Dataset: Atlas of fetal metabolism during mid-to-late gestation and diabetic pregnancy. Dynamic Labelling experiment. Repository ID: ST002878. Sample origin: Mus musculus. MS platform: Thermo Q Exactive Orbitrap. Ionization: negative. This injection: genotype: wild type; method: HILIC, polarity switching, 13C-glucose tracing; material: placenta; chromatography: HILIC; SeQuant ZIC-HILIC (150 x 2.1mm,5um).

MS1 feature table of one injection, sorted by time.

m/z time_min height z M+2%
265.1471 1.64 6.0e6 1 -
311.1677 1.64 5.0e6 1 -
325.1832 1.64 4.7e6 1 -
485.2809 1.64 4.6e6 1 -
885.5472 1.64 2.6e6 1 -
339.1987 1.64 2.1e6 1 -
297.1523 1.64 1.5e6 - -
309.1732 1.64 1.3e6 - -
834.5267 1.64 1.1e6 1 -
810.5271 1.64 9.1e5 - -
434.2353 1.64 4.0e5 - -
473.3044 1.64 3.6e5 - -
883.5314 1.64 3.5e5 - -
421.2253 1.64 2.7e5 - -
812.5398 1.64 2.6e5 - -
255.2322 1.69 6.3e7 1 1
283.2634 1.69 3.0e7 1 -
227.2007 1.69 2.3e7 1 -
303.2320 1.69 1.6e7 1 2
281.2480 1.69 1.0e7 1 -
279.2323 1.69 9.4e6 1 -
327.2320 1.69 6.4e6 1 -
447.1329 1.69 3.0e6 1 -
697.2890 1.69 2.5e6 1 -
253.2164 1.69 2.1e6 1 -
329.2476 1.69 1.4e6 - -
271.2272 1.69 1.1e6 - -
305.2477 1.69 9.4e5 1 -
331.2634 1.69 8.6e5 - -
241.2164 1.69 7.7e5 - -
277.2164 1.69 6.4e5 - -
269.2479 1.69 6.4e5 - -
297.2426 1.69 6.3e5 - -
766.5379 1.69 6.0e5 1 -
299.2583 1.69 5.5e5 - -
722.5114 1.69 5.1e5 - -
746.5111 1.69 5.1e5 1 -
509.2868 1.69 4.7e5 - -
762.5053 1.69 4.3e5 - -
790.5372 1.69 4.1e5 1 -
